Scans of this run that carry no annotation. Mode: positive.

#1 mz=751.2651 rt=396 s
m=173.1425 h=18, m=227.1568 h=21, m=255.0612 h=20, m=263.9678 h=15, m=265.1980 h=17, m=278.2048 h=21, m=282.0857 h=18, m=297.2360 h=18, m=325.1125 h=18, m=343.9674 h=19, m=346.3080 h=17, m=349.1397 h=18, m=395.4463 h=17, m=424.7919 h=16, m=462.2747 h=40, m=479.2999 h=18, m=489.1936 h=18, m=503.2164 h=18, m=503.8193 h=17, m=507.6731 h=20, m=525.7646 h=17, m=527.1986 h=16, m=546.7900 h=17, m=552.1318 h=16, m=575.3043 h=17, m=597.2593 h=22, m=649.0634 h=21, m=652.1804 h=17, m=681.4583 h=17, m=693.3592 h=18, m=695.3554 h=32, m=709.3834 h=100, m=710.3796 h=65, m=711.3835 h=57, m=712.3701 h=23, m=749.5352 h=22

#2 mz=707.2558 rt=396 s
m=133.0282 h=79, m=159.1132 h=54, m=176.9710 h=71, m=204.0029 h=55, m=215.0037 h=66, m=224.0593 h=66, m=251.0745 h=79, m=297.2491 h=59, m=299.9799 h=66, m=309.1214 h=75, m=314.1703 h=59, m=338.1007 h=61, m=350.2630 h=80, m=359.2296 h=68, m=371.1606 h=59, m=375.2053 h=86, m=387.1616 h=68, m=389.1692 h=80, m=395.1891 h=75, m=401.1608 h=84, m=405.2372 h=70, m=420.1725 h=63, m=426.6883 h=71, m=433.0804 h=57, m=441.1111 h=70, m=441.1738 h=93, m=443.1826 h=68, m=458.0453 h=59, m=506.8159 h=77, m=525.2708 h=59, m=535.1099 h=68, m=591.3629 h=55, m=602.3029 h=82, m=618.2377 h=63, m=625.2649 h=75, m=705.5607 h=100

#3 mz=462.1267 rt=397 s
m=123.0952 h=33, m=137.0617 h=40, m=147.0469 h=33, m=150.1341 h=36, m=157.0986 h=33, m=162.1021 h=40, m=162.1242 h=37, m=163.1107 h=34, m=177.0796 h=31, m=181.1228 h=69, m=182.1286 h=34, m=184.8895 h=35, m=192.9315 h=38, m=202.1177 h=100, m=203.1056 h=37, m=203.1340 h=34, m=208.1334 h=32, m=212.1213 h=36, m=226.1406 h=41, m=230.1207 h=32, m=249.1365 h=33, m=261.1050 h=34, m=267.1685 h=39, m=268.1411 h=37, m=290.1298 h=42, m=290.1614 h=38, m=309.2019 h=36, m=327.2217 h=37, m=344.1772 h=34, m=350.1922 h=40, m=391.2962 h=33, m=400.2431 h=66, m=402.2525 h=65, m=403.2604 h=56, m=443.3084 h=39, m=460.2696 h=43

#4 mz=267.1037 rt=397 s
m=135.0467 h=35, m=138.0875 h=100, m=139.1246 h=21, m=158.1957 h=41, m=214.0213 h=44, m=225.1480 h=42, m=250.1450 h=56

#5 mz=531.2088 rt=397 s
m=99.0345 h=87, m=115.0178 h=85, m=133.0901 h=95, m=135.0004 h=60, m=163.1071 h=89, m=184.8840 h=89, m=189.1572 h=67, m=190.1549 h=64, m=195.1244 h=58, m=208.1658 h=71, m=235.1293 h=69, m=237.1632 h=64, m=255.0702 h=71, m=261.7762 h=73, m=267.1782 h=73, m=268.1909 h=55, m=281.1432 h=69, m=289.1892 h=100, m=291.2056 h=80, m=292.9072 h=73, m=297.1634 h=71, m=305.1727 h=62, m=332.1872 h=62, m=334.1781 h=75, m=336.1967 h=87, m=357.1390 h=58, m=360.0410 h=64, m=365.1916 h=58, m=381.3135 h=71, m=417.8706 h=75, m=454.1773 h=60, m=462.2806 h=73, m=465.1607 h=56, m=483.3992 h=53, m=527.2661 h=58, m=529.4070 h=71

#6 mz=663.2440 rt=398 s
m=128.9488 h=28, m=170.8039 h=25, m=184.8816 h=19, m=212.0549 h=26, m=216.9051 h=22, m=231.0912 h=24, m=257.1888 h=23, m=288.9155 h=31, m=289.1422 h=23, m=297.2324 h=23, m=305.7961 h=32, m=311.2600 h=18, m=312.2546 h=19, m=316.2132 h=20, m=317.2226 h=21, m=362.4285 h=23, m=371.1573 h=21, m=376.2470 h=100, m=384.8277 h=22, m=396.2811 h=24, m=419.2597 h=26, m=457.3605 h=27, m=478.4460 h=32, m=480.7037 h=29, m=481.2625 h=21, m=490.2548 h=20, m=521.6423 h=19, m=541.4739 h=21, m=551.2994 h=21, m=553.7133 h=28, m=569.1148 h=22, m=583.4096 h=24, m=594.9799 h=37, m=607.3503 h=27, m=639.8170 h=26, m=659.8622 h=19

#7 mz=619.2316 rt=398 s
m=133.0949 h=27, m=169.8250 h=19, m=215.0740 h=26, m=260.0437 h=19, m=290.1991 h=19, m=291.1255 h=23, m=316.2379 h=17, m=333.0226 h=18, m=351.2203 h=36, m=376.2426 h=100, m=377.2473 h=22, m=385.8669 h=20, m=390.0301 h=23, m=391.0961 h=23, m=392.8377 h=19, m=411.8675 h=18, m=418.1398 h=20, m=423.3367 h=18, m=428.1414 h=18, m=436.9748 h=20, m=437.2350 h=37, m=438.2395 h=24, m=508.8093 h=26, m=510.1781 h=21, m=533.4960 h=19, m=544.1866 h=22, m=546.1011 h=28, m=553.5307 h=19, m=574.8649 h=27, m=589.5936 h=23, m=590.4832 h=19, m=595.4606 h=19, m=607.5906 h=19, m=615.4753 h=20, m=616.0828 h=21, m=616.8685 h=19

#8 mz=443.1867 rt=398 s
m=121.0700 h=66, m=131.0820 h=68, m=145.1038 h=66, m=151.1077 h=48, m=153.1821 h=30, m=158.0683 h=25, m=163.0376 h=71, m=173.1267 h=75, m=175.1095 h=43, m=175.1490 h=66, m=183.0164 h=39, m=195.9262 h=75, m=204.0146 h=64, m=208.0254 h=80, m=229.2011 h=100, m=233.1835 h=50, m=247.1701 h=50, m=265.1265 h=79, m=278.7427 h=68, m=291.1628 h=63, m=312.2900 h=55, m=314.9721 h=66, m=327.9679 h=54, m=342.2345 h=50, m=373.1615 h=71, m=376.2383 h=77, m=405.3259 h=57, m=425.2676 h=66, m=441.3124 h=55, m=443.1875 h=55

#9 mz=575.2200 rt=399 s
m=111.0359 h=60, m=135.0006 h=60, m=145.0892 h=67, m=161.0575 h=58, m=161.0979 h=82, m=193.1088 h=61, m=223.0955 h=54, m=235.1358 h=52, m=267.1949 h=54, m=282.0722 h=55, m=287.1962 h=58, m=294.1591 h=57, m=295.9711 h=52, m=309.1220 h=55, m=322.7553 h=58, m=323.9005 h=73, m=340.6679 h=52, m=371.1622 h=64, m=372.2509 h=54, m=381.1276 h=63, m=393.2018 h=52, m=407.1593 h=100, m=425.7112 h=54, m=432.2655 h=60, m=441.1160 h=60, m=459.2676 h=55, m=486.6700 h=87, m=488.3442 h=57, m=523.9680 h=67, m=547.3997 h=55, m=553.6104 h=58, m=569.0817 h=52, m=572.2911 h=52, m=572.9388 h=94, m=573.3330 h=66, m=573.4313 h=58

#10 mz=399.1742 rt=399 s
m=121.1007 h=65, m=123.0821 h=74, m=184.8790 h=51, m=200.8939 h=68, m=211.0592 h=21, m=221.0667 h=54, m=260.8693 h=100, m=283.2598 h=60, m=311.2918 h=42, m=315.1622 h=93, m=341.1714 h=65, m=365.2455 h=70, m=381.7145 h=40, m=382.6678 h=33, m=382.7340 h=18, m=383.3222 h=18

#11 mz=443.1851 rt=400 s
m=107.0437 h=25, m=133.0582 h=40, m=137.1412 h=43, m=147.1172 h=75, m=161.0550 h=75, m=172.1148 h=89, m=184.8817 h=79, m=189.8864 h=23, m=198.0142 h=9, m=208.1202 h=81, m=213.9838 h=74, m=218.9471 h=83, m=226.1530 h=85, m=235.8077 h=68, m=238.0717 h=42, m=242.0094 h=59, m=242.0466 h=83, m=244.2750 h=51, m=285.8958 h=21, m=290.2975 h=100, m=327.0135 h=68, m=377.1399 h=23, m=389.3034 h=72, m=408.8397 h=43, m=428.4175 h=23, m=437.6658 h=43, m=443.1876 h=57

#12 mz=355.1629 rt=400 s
m=97.0443 h=49, m=135.0399 h=50, m=143.1062 h=42, m=161.0803 h=15, m=164.1065 h=51, m=182.1128 h=39, m=185.9359 h=37, m=191.1693 h=55, m=200.1233 h=100, m=281.1571 h=65, m=338.1818 h=39, m=340.3557 h=50, m=348.8682 h=37

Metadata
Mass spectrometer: maXis
Study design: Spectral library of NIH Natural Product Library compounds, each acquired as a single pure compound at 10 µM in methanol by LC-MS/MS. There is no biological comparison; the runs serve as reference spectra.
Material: natural product library compound MLS001049111
Run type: standard
Method: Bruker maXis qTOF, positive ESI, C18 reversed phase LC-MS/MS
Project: NIH Natural Products Library
MassIVE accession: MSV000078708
